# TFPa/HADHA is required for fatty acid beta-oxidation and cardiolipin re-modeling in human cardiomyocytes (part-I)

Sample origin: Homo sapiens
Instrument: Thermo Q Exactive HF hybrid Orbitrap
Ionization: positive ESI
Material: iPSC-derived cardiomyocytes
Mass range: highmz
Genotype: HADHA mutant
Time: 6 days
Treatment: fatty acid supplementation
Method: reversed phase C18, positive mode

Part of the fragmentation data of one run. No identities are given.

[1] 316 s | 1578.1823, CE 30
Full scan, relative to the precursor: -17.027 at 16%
86.0964 [12]  124.9999 [6]  184.0733 [100]  784.5829 [6]  794.6054 [10]

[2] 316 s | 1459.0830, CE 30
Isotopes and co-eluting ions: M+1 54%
86.0964 [6]  184.0733 [100]  185.0767 [9]  734.5684 [11]  735.5729 [11]

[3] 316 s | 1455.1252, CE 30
86.0964 [8]  184.0734 [100]  731.6068 [6]

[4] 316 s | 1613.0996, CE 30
79.0543 [21]  81.0698 [20]  91.0540 [23]  93.0698 [8]  95.0853 [18]
97.0643 [6]  107.0854 [6]  119.0593 [5]  119.0850 [7]  121.1012 [9]
184.0731 [11]  203.1787 [9]  266.2838 [21]  279.2701 [6]  304.2034 [27]
361.2731 [100]  362.2789 [36]  364.2600 [59]  365.2636 [8]  578.1308 [5]
712.5306 [8]  1532.9176 [6]

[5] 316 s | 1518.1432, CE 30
86.0964 [11]  124.9998 [5]  184.0733 [100]  734.5691 [9]  784.5848 [9]
1518.1483 [6]

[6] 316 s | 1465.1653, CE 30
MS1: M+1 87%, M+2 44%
86.0964 [9]  124.9998 [5]  184.0733 [100]  731.6058 [6]  734.5684 [8]

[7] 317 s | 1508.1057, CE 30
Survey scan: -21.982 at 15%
86.0964 [8]  124.9997 [4]  184.0733 [100]  784.5847 [23]

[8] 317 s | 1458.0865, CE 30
86.0964 [7]  184.0733 [100]  734.5693 [19]

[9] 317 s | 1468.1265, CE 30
86.0964 [10]  124.9998 [5]  184.0732 [100]  734.5690 [20]  1468.1312 [7]

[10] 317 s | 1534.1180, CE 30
86.0965 [9]  124.9998 [4]  184.0733 [100]  784.5851 [14]  810.5998 [8]

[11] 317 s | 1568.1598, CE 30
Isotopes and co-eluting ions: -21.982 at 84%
86.0964 [12]  124.9999 [6]  184.0733 [100]  784.5847 [17]  1568.1672 [5]

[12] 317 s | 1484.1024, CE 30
86.0964 [8]  184.0733 [100]  734.5696 [19]

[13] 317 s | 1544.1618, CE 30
86.0964 [10]  124.9997 [5]  184.0733 [100]  185.0768 [6]  734.5687 [5]
735.5716 [5]  810.6014 [5]  811.6039 [6]

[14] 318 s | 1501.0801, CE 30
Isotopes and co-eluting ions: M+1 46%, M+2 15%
79.0543 [18]  81.0700 [26]  91.0543 [19]  93.0699 [21]  95.0855 [26]
105.0700 [13]  107.0857 [13]  119.0854 [17]  121.1007 [11]  133.1013 [12]
184.0734 [17]  292.2990 [11]  361.2735 [100]  362.2771 [32]  364.2609 [29]
387.2891 [78]  388.2925 [33]  390.2759 [52]  391.2786 [17]  609.5251 [19]
610.5273 [21]  751.5480 [13]

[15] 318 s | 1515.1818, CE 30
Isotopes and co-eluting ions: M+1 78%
86.0965 [10]  124.9998 [6]  184.0733 [100]  784.5827 [4]

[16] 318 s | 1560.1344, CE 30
86.0966 [10]  124.9998 [4]  184.0734 [100]  810.5992 [23]

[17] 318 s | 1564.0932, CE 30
79.0541 [23]  81.0701 [26]  93.0702 [13]  95.0856 [14]  105.0703 [9]
119.0849 [10]  121.1011 [10]  129.0550 [9]  184.0725 [43]  203.1794 [10]
266.2851 [12]  304.1979 [17]  361.2735 [100]  362.2761 [48]  364.2610 [52]
365.2638 [13]  387.2877 [23]  390.2780 [8]  583.5055 [8]  656.5651 [13]
710.9779 [10]  922.2179 [8]

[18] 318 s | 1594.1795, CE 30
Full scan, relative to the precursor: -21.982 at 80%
86.0963 [11]  184.0733 [100]  185.0765 [7]  304.2109 [7]  784.5829 [8]
785.5823 [6]  810.5903 [7]  811.6000 [7]

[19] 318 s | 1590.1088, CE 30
79.0543 [8]  81.0700 [24]  91.0542 [26]  93.0700 [23]  95.0854 [26]
105.0698 [9]  107.0857 [8]  109.1013 [8]  119.0858 [20]  121.1012 [16]
129.0544 [8]  131.0860 [8]  184.0734 [15]  203.1789 [11]  292.2999 [8]
304.2094 [26]  361.2730 [100]  364.2617 [25]  387.2899 [35]  390.2769 [45]
609.5256 [16]  655.5654 [36]

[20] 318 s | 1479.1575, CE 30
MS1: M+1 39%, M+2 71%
86.0965 [10]  125.0000 [5]  184.0733 [100]  185.0770 [6]  734.5740 [4]
744.5906 [6]  745.5950 [7]  1479.1575 [7]

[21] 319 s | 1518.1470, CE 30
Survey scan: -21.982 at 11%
86.0964 [10]  124.9998 [5]  184.0732 [100]  734.5688 [11]  784.5848 [11]
1518.1462 [7]

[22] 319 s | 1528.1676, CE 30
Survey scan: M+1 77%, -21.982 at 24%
86.0963 [11]  124.9998 [5]  184.0733 [100]  304.2032 [4]  734.5700 [7]
794.6051 [11]  1528.1461 [6]

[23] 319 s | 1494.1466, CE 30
86.0964 [10]  124.9998 [5]  184.0733 [100]  734.5691 [6]  760.5845 [7]
1494.1448 [5]

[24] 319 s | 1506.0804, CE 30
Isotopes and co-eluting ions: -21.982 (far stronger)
86.0964 [33]  146.9816 [68]  184.0734 [100]  185.0775 [13]  551.5050 [16]
573.4855 [27]  697.4763 [28]  756.5507 [99]

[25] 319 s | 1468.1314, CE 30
86.0964 [11]  124.9998 [5]  184.0733 [100]  734.5692 [17]  1468.1304 [6]

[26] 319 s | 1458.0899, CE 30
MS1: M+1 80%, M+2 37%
86.0965 [7]  184.0733 [100]  734.5690 [27]

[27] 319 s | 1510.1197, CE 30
86.0964 [8]  124.9999 [4]  184.0733 [100]  760.5851 [18]

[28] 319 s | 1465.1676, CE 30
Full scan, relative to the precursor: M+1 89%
86.0964 [10]  125.0001 [4]  184.0733 [100]  731.6075 [7]  734.5635 [9]
1465.1548 [4]

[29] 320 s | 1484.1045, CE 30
86.0964 [8]  184.0733 [100]  734.5690 [22]

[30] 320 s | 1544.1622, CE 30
86.0964 [10]  124.9998 [5]  184.0733 [100]  734.5691 [10]  810.6000 [9]
1544.1626 [6]

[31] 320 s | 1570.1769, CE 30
86.0964 [12]  124.9998 [6]  184.0733 [100]  760.5864 [5]  810.5998 [4]
1570.1812 [4]

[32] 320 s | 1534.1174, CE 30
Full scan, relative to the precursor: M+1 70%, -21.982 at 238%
86.0964 [14]  146.9820 [10]  184.0733 [100]  304.2209 [7]  783.5543 [5]
784.5782 [17]

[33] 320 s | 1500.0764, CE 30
79.0542 [11]  81.0699 [17]  91.0542 [14]  93.0699 [10]  95.0855 [15]
97.0646 [5]  105.0698 [9]  107.0855 [8]  109.1013 [6]  117.0698 [6]
119.0855 [13]  121.1010 [9]  129.0543 [5]  131.0853 [7]  133.1012 [8]
203.1794 [9]  292.2996 [9]  361.2734 [100]  387.2895 [15]  390.2766 [56]
609.5236 [21]  750.5405 [12]

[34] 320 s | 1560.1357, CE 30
86.0965 [7]  124.9995 [4]  184.0733 [100]  185.0767 [6]  810.6013 [13]
811.6045 [13]

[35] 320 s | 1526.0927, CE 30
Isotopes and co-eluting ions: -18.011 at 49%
79.0542 [16]  81.0697 [16]  86.0961 [14]  91.0542 [10]  93.0697 [15]
95.0854 [17]  105.0698 [4]  109.1010 [5]  119.0857 [4]  133.1011 [6]
184.0735 [88]  292.3007 [12]  304.2262 [11]  361.2729 [42]  387.2893 [100]
390.2767 [65]  609.5265 [7]  635.5414 [12]  713.4459 [5]  734.5672 [5]
776.5533 [5]  792.5883 [4]

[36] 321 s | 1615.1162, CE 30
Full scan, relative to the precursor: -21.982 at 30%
79.0541 [9]  81.0698 [11]  91.0541 [9]  93.0700 [13]  95.0854 [16]
105.0696 [8]  119.0854 [12]  121.1009 [7]  133.1009 [9]  227.5984 [7]
304.1973 [29]  304.2327 [9]  361.2731 [100]  362.2753 [30]  387.2884 [29]
390.2768 [35]  391.2780 [9]  609.5187 [8]  610.5212 [8]  710.9651 [10]
714.0397 [8]  1561.8199 [8]

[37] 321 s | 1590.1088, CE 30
79.0545 [8]  81.0699 [17]  91.0543 [21]  93.0699 [5]  95.0854 [21]
105.0698 [10]  107.0850 [7]  119.0856 [17]  121.1011 [6]  131.0851 [5]
133.1011 [6]  184.0737 [19]  203.1792 [8]  292.2986 [9]  304.2113 [26]
361.2730 [100]  387.2879 [5]  390.2772 [48]  609.5203 [20]  655.5602 [17]
712.6265 [6]  750.5314 [8]

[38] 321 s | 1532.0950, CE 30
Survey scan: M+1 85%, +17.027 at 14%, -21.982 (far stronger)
86.0964 [29]  124.9996 [5]  146.9818 [46]  184.0734 [89]  185.0771 [9]
577.5181 [14]  599.5015 [28]  723.4924 [25]  782.5664 [100]

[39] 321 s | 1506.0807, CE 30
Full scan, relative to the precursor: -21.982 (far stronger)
77.1633 [5]  86.0966 [36]  95.6003 [6]  113.7867 [4]  146.9815 [64]
184.0737 [100]  185.0769 [8]  195.3412 [5]  226.9222 [5]  240.3035 [5]
304.2162 [24]  306.4473 [6]  378.7279 [5]  551.5033 [7]  573.4865 [5]
697.4768 [17]  698.4702 [5]  756.5530 [41]  757.5569 [51]  944.3699 [5]

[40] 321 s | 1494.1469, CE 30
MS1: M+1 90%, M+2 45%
86.0964 [10]  124.9998 [5]  184.0732 [100]  734.5690 [12]  760.5846 [13]
1494.1450 [9]

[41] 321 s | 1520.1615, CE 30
86.0964 [11]  124.9998 [6]  184.0732 [100]  760.5844 [18]  1520.1609 [6]

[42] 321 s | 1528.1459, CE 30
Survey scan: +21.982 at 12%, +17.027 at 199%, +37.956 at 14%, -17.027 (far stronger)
86.0965 [10]  124.9999 [5]  184.0733 [100]  760.5840 [9]  768.5884 [6]

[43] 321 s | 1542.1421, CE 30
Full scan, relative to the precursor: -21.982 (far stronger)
86.0964 [28]  86.9484 [4]  95.0860 [4]  146.9816 [60]  184.0731 [25]
198.0897 [5]  577.5188 [15]  599.5000 [35]  723.4940 [23]  782.5663 [100]
1542.1477 [17]

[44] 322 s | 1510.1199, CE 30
86.0964 [7]  184.0732 [100]  760.5845 [25]

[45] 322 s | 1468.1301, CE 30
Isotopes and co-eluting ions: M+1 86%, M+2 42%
86.0963 [10]  124.9995 [6]  184.0734 [100]  734.5684 [21]  1468.1342 [9]

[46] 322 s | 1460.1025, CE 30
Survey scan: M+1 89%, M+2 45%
86.0966 [7]  184.0734 [100]  760.5845 [19]

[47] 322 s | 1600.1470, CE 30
86.0964 [6]  124.9995 [5]  184.0733 [100]  760.5814 [16]

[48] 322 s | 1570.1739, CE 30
86.0964 [10]  124.9998 [5]  184.0733 [100]  760.5853 [13]  810.6003 [14]
1570.1725 [7]

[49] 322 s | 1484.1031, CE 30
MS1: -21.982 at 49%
86.0965 [7]  124.9997 [4]  184.0734 [100]  734.5715 [6]  760.5845 [19]

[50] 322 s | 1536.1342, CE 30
86.0964 [9]  184.0733 [100]  185.0768 [7]  760.5846 [11]  761.5864 [9]

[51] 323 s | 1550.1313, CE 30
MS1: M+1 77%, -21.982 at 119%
86.0964 [9]  184.0733 [100]  760.5864 [20]

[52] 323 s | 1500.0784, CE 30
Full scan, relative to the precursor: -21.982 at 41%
79.0541 [15]  91.0539 [11]  95.0855 [10]  118.1847 [8]  128.8326 [7]
163.9981 [7]  171.1118 [7]  174.2692 [7]  184.0738 [13]  204.0640 [6]
238.7575 [8]  261.2624 [8]  275.2727 [8]  291.6626 [7]  304.1954 [30]
361.2733 [100]  390.2761 [50]  609.5238 [13]  713.2982 [9]

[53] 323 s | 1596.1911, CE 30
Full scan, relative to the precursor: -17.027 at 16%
86.0965 [13]  124.9999 [5]  184.0734 [100]  304.1980 [5]  760.5880 [8]
836.6229 [8]

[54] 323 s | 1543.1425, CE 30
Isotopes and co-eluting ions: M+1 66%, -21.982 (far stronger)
71.0730 [7]  81.0699 [5]  83.0856 [4]  86.0964 [45]  95.0855 [8]
146.9817 [100]  184.0733 [37]  198.0887 [9]  304.2021 [5]  577.5190 [21]
578.5198 [12]  599.5001 [39]  600.5040 [30]  723.4926 [29]  724.4960 [21]
774.5948 [4]  782.5660 [98]  783.5692 [90]  1543.1459 [27]

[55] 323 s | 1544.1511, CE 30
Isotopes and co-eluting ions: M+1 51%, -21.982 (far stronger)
86.0964 [24]  125.0002 [5]  146.9817 [32]  184.0733 [100]  578.5198 [4]
599.4996 [7]  600.5012 [11]  601.5079 [5]  723.4877 [4]  724.4921 [6]
760.5870 [9]  782.5664 [16]  783.5698 [24]  784.5754 [21]  1544.1580 [13]

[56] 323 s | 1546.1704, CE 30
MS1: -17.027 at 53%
86.0964 [12]  124.9998 [6]  184.0733 [100]  760.5844 [9]  786.5988 [9]
1546.1766 [7]

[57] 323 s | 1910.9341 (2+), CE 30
86.0964 [14]  124.9998 [5]  146.9817 [11]  184.0733 [100]  185.0770 [5]
599.5015 [7]  723.4941 [6]  760.5845 [15]  761.5876 [7]  782.5679 [12]
783.5719 [4]  1520.1608 [9]  1521.1558 [9]

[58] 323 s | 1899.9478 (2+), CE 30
86.0965 [8]  124.9998 [5]  184.0734 [100]  760.5850 [14]  761.5916 [7]
1520.1670 [13]  1521.1614 [13]

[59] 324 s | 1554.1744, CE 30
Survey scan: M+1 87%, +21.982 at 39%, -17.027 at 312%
86.0964 [10]  125.0000 [5]  184.0733 [100]  760.5869 [8]  794.6019 [9]
1554.1766 [5]

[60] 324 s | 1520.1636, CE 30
86.0964 [9]  124.9997 [4]  184.0733 [100]  760.5844 [28]  1520.1606 [10]

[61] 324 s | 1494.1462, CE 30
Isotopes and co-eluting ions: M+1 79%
86.0964 [11]  124.9999 [6]  184.0733 [100]  734.5684 [10]  760.5836 [10]
1494.1444 [7]

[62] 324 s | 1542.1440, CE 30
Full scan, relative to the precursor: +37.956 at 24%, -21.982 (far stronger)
86.0964 [23]  95.0856 [5]  146.9817 [55]  184.0736 [15]  198.0892 [5]
304.2191 [4]  577.5200 [15]  599.5003 [35]  605.5529 [5]  723.4932 [26]
782.5665 [100]  1542.1454 [16]

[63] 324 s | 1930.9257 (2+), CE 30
86.0964 [8]  124.9997 [4]  184.0733 [100]  185.0768 [4]  760.5844 [20]
761.5881 [8]  1520.1642 [5]  1521.1561 [4]
